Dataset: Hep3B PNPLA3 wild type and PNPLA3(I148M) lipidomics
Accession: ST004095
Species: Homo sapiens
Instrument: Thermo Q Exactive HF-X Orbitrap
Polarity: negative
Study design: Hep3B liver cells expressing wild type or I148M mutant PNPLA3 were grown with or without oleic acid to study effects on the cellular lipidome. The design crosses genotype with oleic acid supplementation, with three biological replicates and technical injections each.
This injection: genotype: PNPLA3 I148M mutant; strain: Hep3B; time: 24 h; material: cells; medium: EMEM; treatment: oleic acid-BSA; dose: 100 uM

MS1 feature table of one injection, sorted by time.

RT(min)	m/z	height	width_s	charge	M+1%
8.38	224.880	9.0e4	25	-	-
8.38	690.451	8.4e4	7	-	-
8.38	221.878	7.2e4	35	-	-
8.38	862.582	5.6e4	19	1	46
8.39	691.456	9.2e4	16	-	-
8.41	1082.648	7.4e4	6	1	49
8.41	868.570	5.4e4	26	-	-
8.41	732.539	4.6e4	15	-	-
8.42	1269.732	1.1e5	6	1	71
8.42	763.561	1.1e5	17	1	63
8.42	820.571	8.4e4	12	1	54
8.47	780.518	8.0e4	11	1	50
8.49	731.488	7.4e4	15	1	45
8.49	804.519	5.4e4	9	1	52
8.52	855.503	2.2e5	6	1	60
8.52	520.377	2.1e5	9	1	26
8.52	797.517	1.9e5	14	1	28
8.52	731.535	1.2e5	20	-	-
8.52	831.516	4.9e4	7	1	45
8.52	837.490	4.2e4	5	-	-
8.53	692.459	4.4e4	16	-	-
8.53	779.472	4.0e4	4	1	44
8.55	1040.638	2.1e5	7	1	60
8.55	355.322	8.1e4	6	1	28
8.55	945.203	4.1e4	9	1	83
8.56	764.499	1.3e5	7	1	53
8.56	920.596	1.2e5	8	1	49
8.62	761.545	3.0e5	10	1	46
8.62	708.461	1.3e5	7	1	52
8.64	805.487	2.3e5	6	1	45
8.65	1370.779	6.8e4	5	1	65
8.68	869.534	2.5e5	7	1	59
8.68	872.543	5.8e4	12	-	-
8.70	743.487	2.1e5	8	1	46
8.70	901.545	8.9e4	6	1	62
8.70	522.393	6.6e4	14	-	-
8.70	693.471	5.1e4	6	-	-
8.71	691.555	6.6e4	22	1	43
8.71	348.954	6.0e4	45	-	-
8.73	329.032	1.8e5	175	-	-
